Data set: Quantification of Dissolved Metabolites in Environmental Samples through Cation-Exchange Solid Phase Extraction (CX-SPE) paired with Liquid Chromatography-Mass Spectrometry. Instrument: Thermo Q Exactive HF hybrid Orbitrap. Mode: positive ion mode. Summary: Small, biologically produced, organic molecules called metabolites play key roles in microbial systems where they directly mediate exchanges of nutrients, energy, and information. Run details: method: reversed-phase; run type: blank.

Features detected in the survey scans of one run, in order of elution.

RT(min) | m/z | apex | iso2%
4.91 | 360.085 | 4.9e4 | -
4.91 | 293.096 | 2.1e5 | -
4.91 | 332.113 | 1.9e5 | -
4.91 | 132.078 | 1.5e5 | -
4.91 | 331.107 | 7.9e4 | -
4.91 | 269.165 | 7.0e4 | -
4.91 | 281.085 | 5.9e4 | -
4.91 | 179.090 | 5.7e4 | -
4.91 | 152.071 | 5.4e4 | -
4.92 | 150.552 | 1.7e5 | -
4.92 | 171.065 | 1.1e5 | -
4.92 | 357.051 | 9.2e4 | -
4.92 | 300.096 | 5.0e4 | -
4.92 | 464.149 | 4.8e4 | -
4.92 | 264.048 | 4.7e4 | -
4.93 | 150.085 | 8.3e4 | -
4.94 | 163.003 | 6.0e4 | -
4.96 | 188.564 | 3.4e5 | -
4.98 | 149.060 | 8.3e4 | -
4.98 | 156.991 | 1.4e5 | -
4.98 | 233.017 | 1.3e5 | -
4.98 | 227.983 | 9.5e4 | -
4.98 | 212.932 | 6.9e4 | -
4.98 | 544.410 | 5.2e4 | -
4.99 | 235.015 | 1.3e5 | -
4.99 | 355.613 | 5.6e4 | -
5.00 | 379.102 | 1.1e5 | -
5.00 | 225.196 | 1.1e5 | -
5.01 | 381.100 | 1.3e5 | -
5.01 | 222.552 | 8.9e4 | -
5.04 | 163.003 | 7.2e4 | -
5.04 | 277.213 | 4.8e4 | -
5.04 | 326.254 | 2.1e5 | -
5.04 | 315.973 | 1.5e5 | -
5.04 | 354.286 | 1.2e5 | -
5.04 | 313.975 | 6.5e4 | -
5.05 | 173.039 | 5.5e4 | -
5.05 | 317.971 | 5.4e4 | -
5.06 | 329.194 | 7.7e4 | -
5.06 | 324.239 | 6.5e4 | -
5.06 | 327.258 | 4.9e4 | -
5.07 | 156.991 | 1.3e5 | -
5.08 | 116.977 | 1.9e5 | -
5.08 | 111.021 | 3.7e5 | -
5.09 | 608.386 | 5.9e4 | -
5.10 | 167.549 | 1.9e5 | -
5.10 | 245.139 | 6.1e4 | -
5.10 | 99.513 | 5.8e4 | -
5.12 | 152.017 | 1.5e5 | -
5.12 | 218.139 | 1.0e5 | -
5.12 | 246.170 | 1.0e5 | -
5.12 | 163.003 | 5.6e4 | -
5.13 | 137.060 | 8.5e4 | -
5.13 | 155.060 | 8.2e4 | -
5.13 | 171.102 | 5.8e4 | -
5.13 | 189.112 | 5.2e4 | -
5.13 | 109.065 | 4.8e4 | -
5.13 | 221.060 | 4.8e4 | -
5.14 | 201.112 | 1.1e5 | -
5.14 | 249.092 | 8.9e4 | -
5.14 | 175.573 | 5.3e4 | -
5.14 | 254.097 | 6.7e4 | -
5.14 | 163.003 | 6.3e4 | -
5.14 | 111.538 | 5.0e4 | -
5.15 | 144.138 | 2.3e5 | -
5.15 | 222.552 | 8.9e4 | -
5.15 | 111.522 | 5.6e4 | -
5.16 | 183.989 | 8.1e4 | -
5.16 | 288.160 | 7.3e4 | -
5.17 | 301.163 | 7.7e4 | -
5.17 | 244.191 | 1.2e5 | -
5.17 | 199.133 | 8.5e4 | -
5.18 | 183.988 | 6.2e4 | -
5.18 | 296.207 | 4.9e4 | -
5.18 | 102.533 | 2.6e5 | -
5.19 | 169.977 | 1.4e5 | -
5.19 | 181.123 | 1.2e5 | -
5.19 | 258.207 | 5.0e4 | -
5.19 | 211.989 | 4.9e4 | -
5.20 | 173.039 | 5.7e4 | -
5.20 | 195.138 | 5.3e4 | -
5.21 | 222.552 | 8.8e4 | -
5.21 | 123.081 | 4.9e4 | -
5.21 | 227.128 | 5.8e4 | -
5.22 | 147.044 | 9.5e4 | -
5.22 | 183.988 | 7.3e4 | -
5.22 | 272.186 | 5.1e4 | -
5.23 | 161.096 | 6.0e4 | -
5.24 | 183.989 | 7.5e4 | -
5.25 | 209.077 | 7.5e4 | -
5.25 | 143.060 | 4.9e4 | -
5.26 | 316.155 | 7.0e4 | -
5.26 | 215.994 | 5.5e4 | -
5.27 | 179.107 | 5.9e4 | -
5.28 | 375.935 | 4.8e4 | -
5.28 | 184.133 | 5.8e4 | -
5.28 | 340.072 | 4.9e4 | -
5.30 | 155.070 | 8.4e4 | -
5.30 | 275.071 | 8.2e4 | -
5.30 | 174.565 | 5.6e4 | -
5.30 | 222.553 | 8.6e4 | -
5.30 | 142.950 | 4.9e4 | -
5.31 | 156.060 | 3.2e5 | -
5.31 | 126.006 | 5.1e4 | -
5.31 | 251.091 | 1.5e5 | -
5.31 | 176.573 | 6.9e4 | -
5.32 | 149.079 | 1.2e5 | -
5.32 | 183.989 | 8.1e4 | -
5.32 | 211.097 | 3.1e5 | -
5.32 | 256.155 | 1.5e5 | -
5.32 | 105.034 | 1.3e5 | -
5.33 | 281.060 | 5.8e4 | -
5.34 | 269.136 | 6.9e4 | -
5.34 | 244.134 | 6.9e4 | -
5.34 | 111.044 | 5.5e4 | -
5.34 | 212.144 | 5.2e4 | -
5.34 | 127.076 | 4.9e4 | -
5.35 | 163.003 | 6.8e4 | -
5.36 | 152.098 | 1.0e5 | -
5.37 | 189.065 | 5.0e4 | -
5.39 | 463.230 | 6.8e4 | -
5.39 | 166.123 | 5.3e4 | -
5.39 | 123.097 | 1.2e5 | -
5.40 | 111.021 | 3.8e5 | -
5.41 | 167.549 | 1.8e5 | -
5.41 | 180.175 | 1.5e5 | -
5.41 | 163.148 | 7.0e4 | -
5.42 | 191.164 | 1.5e5 | -
5.42 | 213.146 | 9.7e4 | -
5.43 | 236.222 | 7.4e4 | -
5.43 | 309.949 | 7.0e4 | -
5.43 | 163.075 | 5.6e4 | -
5.43 | 167.070 | 4.8e4 | -
5.44 | 183.989 | 8.5e4 | -
5.47 | 163.003 | 5.4e4 | -
5.48 | 111.021 | 3.8e5 | -
5.48 | 277.213 | 4.8e4 | -
5.49 | 102.092 | 1.9e5 | -
5.50 | 222.553 | 9.3e4 | -
5.50 | 139.112 | 7.1e4 | -
5.50 | 173.039 | 6.0e4 | -
5.50 | 209.981 | 5.1e4 | -
5.50 | 258.207 | 5.5e4 | -
5.50 | 185.982 | 4.8e4 | -
5.51 | 142.034 | 9.7e4 | -
5.51 | 195.138 | 8.5e4 | -
5.51 | 136.022 | 1.9e5 | -
5.51 | 183.989 | 7.9e4 | -
5.51 | 105.034 | 7.7e4 | -
5.53 | 124.041 | 1.4e5 | -
5.53 | 228.139 | 1.1e5 | -
5.53 | 254.137 | 7.6e4 | -
5.53 | 209.077 | 7.1e4 | -
5.54 | 102.092 | 2.0e5 | -
5.54 | 128.037 | 6.4e4 | -
5.55 | 183.989 | 8.8e4 | -
5.56 | 163.003 | 6.4e4 | -
5.58 | 143.107 | 5.3e4 | -
5.58 | 125.096 | 6.7e4 | -
5.60 | 183.989 | 9.7e4 | -
5.61 | 314.152 | 5.2e4 | -
5.61 | 156.991 | 1.6e5 | -
5.61 | 209.108 | 1.4e5 | -
5.61 | 232.155 | 1.3e5 | -
5.61 | 239.984 | 1.1e5 | -
5.61 | 296.142 | 7.9e4 | -
5.61 | 142.949 | 6.3e4 | -
5.61 | 339.159 | 5.9e4 | -
5.61 | 213.925 | 5.3e4 | -
5.61 | 101.980 | 4.9e4 | -
5.61 | 157.898 | 4.8e4 | -
5.62 | 258.149 | 1.3e5 | -
5.62 | 158.191 | 1.0e5 | -
5.63 | 338.254 | 7.3e4 | -
5.64 | 293.196 | 2.6e5 | -
5.65 | 310.223 | 1.7e5 | -
5.65 | 143.060 | 4.8e4 | -
5.67 | 315.178 | 3.5e5 | -
5.67 | 177.091 | 9.4e4 | -
5.67 | 173.039 | 5.6e4 | -
5.67 | 162.091 | 4.7e4 | -
5.67 | 105.034 | 5.5e4 | -
5.68 | 111.021 | 3.7e5 | -
5.68 | 102.092 | 2.0e5 | -
5.68 | 163.003 | 6.2e4 | -
5.70 | 209.077 | 8.8e4 | -
5.71 | 205.144 | 5.6e4 | -
5.72 | 163.003 | 5.8e4 | -
5.73 | 183.989 | 9.5e4 | -
5.73 | 153.128 | 4.7e4 | -
5.73 | 156.991 | 1.5e5 | -
5.73 | 308.207 | 6.6e4 | -
5.74 | 255.944 | 1.2e5 | -
5.74 | 313.162 | 5.2e4 | -
5.74 | 216.160 | 5.2e4 | -
5.75 | 222.553 | 8.6e4 | -
5.76 | 346.175 | 7.9e4 | -
5.77 | 156.991 | 1.5e5 | -
5.77 | 163.003 | 6.7e4 | -
5.77 | 181.072 | 4.9e4 | -
5.78 | 109.065 | 2.2e5 | -
5.78 | 151.112 | 1.2e5 | -
5.78 | 260.186 | 7.3e4 | -
5.78 | 213.045 | 6.5e4 | -
5.78 | 163.003 | 5.8e4 | -
5.78 | 220.133 | 8.9e4 | -
5.79 | 123.081 | 7.9e4 | -
5.80 | 240.150 | 1.9e5 | 16
5.81 | 196.550 | 5.5e4 | -
5.81 | 356.186 | 5.4e4 | -
5.81 | 117.070 | 4.9e4 | -
5.82 | 188.165 | 9.1e4 | -
5.82 | 193.120 | 8.2e4 | -
5.82 | 173.039 | 6.2e4 | -
5.82 | 102.092 | 2.0e5 | -
5.82 | 153.128 | 1.0e5 | -
5.82 | 216.196 | 9.4e4 | -
5.83 | 162.998 | 5.2e4 | -
5.84 | 111.021 | 3.5e5 | -
5.84 | 221.115 | 1.9e5 | -
5.84 | 163.112 | 9.9e4 | -
5.85 | 216.160 | 2.5e5 | -
5.85 | 121.102 | 1.1e5 | -
5.85 | 163.003 | 5.5e4 | -
5.85 | 119.086 | 5.7e4 | -
5.86 | 227.128 | 1.3e5 | -
5.86 | 272.186 | 1.2e5 | -
5.86 | 207.095 | 8.3e4 | -
5.86 | 284.128 | 1.3e5 | -
5.86 | 191.107 | 5.3e4 | -
5.87 | 183.989 | 8.2e4 | -
5.87 | 155.991 | 6.8e4 | -
5.87 | 167.549 | 1.6e5 | -
5.87 | 161.060 | 5.5e4 | -
5.88 | 111.021 | 3.9e5 | -
5.88 | 156.991 | 1.4e5 | -
5.88 | 222.554 | 8.6e4 | -
5.88 | 163.003 | 5.9e4 | -
5.88 | 102.533 | 3.9e5 | -
5.91 | 172.133 | 5.0e4 | -
5.92 | 186.222 | 8.9e4 | -
5.92 | 102.092 | 2.0e5 | -
5.93 | 163.003 | 5.6e4 | -
5.93 | 233.111 | 5.1e4 | -
5.94 | 273.207 | 7.4e4 | -
5.95 | 94.547 | 7.6e4 | -
5.96 | 156.991 | 1.4e5 | -
5.96 | 123.551 | 5.4e4 | -
5.97 | 200.008 | 9.4e4 | -
5.98 | 111.021 | 3.7e5 | -
5.98 | 237.989 | 1.1e5 | -
5.99 | 220.133 | 1.1e5 | -
6.00 | 199.988 | 3.8e5 | -
6.00 | 207.102 | 4.8e4 | -
6.00 | 281.954 | 5.4e4 | -
6.02 | 111.021 | 3.8e5 | -
6.04 | 183.989 | 9.0e4 | -
6.05 | 125.038 | 1.8e5 | -
6.05 | 175.076 | 1.1e5 | -
6.06 | 167.549 | 1.5e5 | -
6.06 | 374.160 | 7.2e4 | -
6.06 | 163.003 | 5.0e4 | -
6.07 | 156.991 | 1.5e5 | -
6.07 | 121.102 | 6.0e4 | -
6.08 | 167.107 | 1.7e5 | -
6.08 | 209.077 | 1.0e5 | -
6.08 | 163.076 | 5.6e4 | -
6.08 | 189.065 | 5.6e4 | -
6.08 | 215.128 | 1.2e5 | -
6.09 | 123.117 | 7.3e4 | -
6.09 | 187.133 | 1.3e5 | -
6.09 | 257.097 | 5.2e4 | -
6.09 | 154.070 | 5.1e4 | -
6.09 | 203.976 | 4.7e4 | -
6.10 | 222.556 | 7.5e4 | -
6.11 | 111.021 | 3.6e5 | -
6.11 | 102.092 | 1.8e5 | -
6.11 | 183.989 | 1.1e5 | -
6.12 | 466.078 | 5.6e4 | -
6.12 | 127.112 | 5.5e4 | -
6.12 | 167.549 | 1.9e5 | -
6.13 | 163.003 | 5.8e4 | -
6.14 | 228.160 | 6.2e4 | -
6.15 | 111.021 | 3.8e5 | -
6.15 | 102.092 | 2.1e5 | -
6.17 | 222.555 | 8.5e4 | -
6.18 | 114.039 | 8.5e4 | -
6.18 | 163.039 | 1.4e5 | -
6.19 | 173.039 | 6.4e4 | -
6.19 | 272.199 | 6.5e4 | -
6.20 | 218.157 | 1.1e5 | -
6.20 | 183.989 | 9.9e4 | -
6.22 | 116.977 | 1.5e5 | -
6.22 | 199.133 | 5.7e4 | -
6.24 | 178.991 | 8.6e4 | -
6.24 | 102.027 | 5.4e4 | -
6.24 | 142.950 | 4.9e4 | -
6.24 | 101.980 | 4.8e4 | -
6.25 | 111.021 | 3.6e5 | -
6.25 | 167.549 | 1.6e5 | -
6.26 | 163.003 | 7.0e4 | -
6.26 | 183.989 | 1.0e5 | -
6.28 | 233.202 | 1.6e5 | -
6.28 | 163.003 | 5.1e4 | -
6.29 | 102.092 | 1.8e5 | -
6.30 | 156.991 | 1.3e5 | -
6.30 | 173.039 | 5.4e4 | -
6.31 | 149.096 | 6.4e4 | -
6.31 | 111.021 | 3.9e5 | -
6.31 | 102.533 | 3.3e5 | -
6.31 | 262.181 | 6.9e4 | -
6.32 | 116.977 | 1.6e5 | -
6.34 | 156.991 | 1.4e5 | -
6.34 | 209.994 | 5.4e4 | -
6.35 | 95.086 | 1.2e5 | -
6.35 | 187.133 | 8.0e4 | -
6.35 | 199.988 | 3.8e5 | -
6.35 | 195.138 | 1.2e5 | -
6.36 | 102.092 | 2.0e5 | -
6.36 | 213.149 | 1.3e5 | -
6.36 | 258.207 | 1.2e5 | -
6.36 | 145.065 | 8.9e4 | -
6.36 | 102.027 | 5.4e4 | -
6.36 | 141.091 | 5.3e4 | -
6.36 | 163.075 | 2.6e5 | -
6.36 | 198.149 | 1.6e5 | -
6.36 | 216.160 | 1.0e5 | -
6.36 | 157.123 | 6.2e4 | -
6.36 | 177.128 | 5.2e4 | -
6.36 | 117.070 | 4.9e4 | -
6.37 | 296.142 | 9.5e4 | -
6.37 | 139.112 | 8.8e4 | -
6.37 | 173.039 | 5.9e4 | -
6.38 | 240.069 | 6.4e4 | -
6.38 | 285.106 | 2.7e5 | -
6.38 | 311.945 | 6.0e4 | -
6.38 | 225.149 | 5.0e4 | -
6.38 | 359.204 | 4.9e4 | -
6.39 | 201.150 | 5.8e4 | -
6.39 | 102.041 | 5.4e4 | -
6.39 | 223.013 | 1.4e5 | -
6.39 | 201.131 | 6.7e4 | -
6.40 | 147.081 | 7.7e4 | -
6.42 | 183.989 | 1.1e5 | -
6.42 | 116.977 | 1.6e5 | -
6.45 | 124.041 | 1.4e5 | -
6.45 | 195.102 | 1.6e5 | -
6.45 | 184.170 | 1.6e5 | -
6.46 | 111.021 | 3.8e5 | -
6.46 | 155.994 | 1.3e5 | -
6.46 | 158.986 | 7.5e4 | -
6.47 | 167.549 | 1.8e5 | -
6.47 | 356.186 | 1.7e5 | -
6.47 | 146.980 | 5.3e4 | -
6.48 | 222.555 | 8.6e4 | -
6.48 | 103.034 | 5.8e4 | -
6.48 | 182.948 | 5.4e4 | -
6.50 | 186.222 | 1.1e5 | -
6.51 | 156.991 | 1.6e5 | -
6.51 | 102.092 | 1.8e5 | -
6.51 | 151.075 | 1.3e5 | -
6.51 | 169.122 | 7.2e4 | -
6.52 | 432.166 | 5.5e4 | -
6.53 | 209.077 | 8.3e4 | -
6.53 | 177.055 | 6.7e4 | -
6.53 | 382.057 | 6.2e4 | -
6.54 | 438.083 | 1.3e5 | -
6.54 | 213.925 | 5.3e4 | -
6.55 | 215.070 | 6.2e4 | -
6.55 | 142.949 | 5.2e4 | -
6.58 | 102.041 | 5.7e4 | -
6.58 | 188.564 | 3.8e5 | -
6.60 | 156.991 | 1.4e5 | -
6.60 | 143.060 | 6.9e4 | -
6.61 | 209.154 | 8.1e4 | -
6.61 | 191.070 | 5.7e4 | -
6.62 | 177.055 | 8.9e4 | -
6.62 | 197.154 | 6.0e4 | -
6.63 | 102.092 | 1.9e5 | -
6.63 | 157.029 | 1.1e5 | -
6.63 | 164.107 | 5.7e4 | -
6.63 | 163.003 | 5.1e4 | -
6.63 | 305.207 | 1.1e5 | -
6.63 | 183.989 | 1.1e5 | -
6.65 | 173.165 | 5.0e4 | -
6.66 | 173.039 | 5.6e4 | -
6.67 | 163.112 | 7.4e4 | -
6.67 | 200.165 | 7.0e4 | -
6.67 | 125.071 | 4.7e4 | -
6.68 | 104.009 | 1.4e5 | -
6.69 | 340.072 | 5.1e4 | -
6.69 | 274.090 | 2.0e5 | -
6.69 | 209.077 | 1.3e5 | -
6.70 | 161.050 | 1.0e5 | -
6.70 | 228.232 | 8.9e4 | -
6.70 | 222.555 | 8.7e4 | -
6.70 | 319.087 | 7.8e4 | -
6.70 | 189.065 | 6.5e4 | -
6.70 | 320.057 | 5.0e4 | -
6.70 | 102.092 | 2.4e5 | -
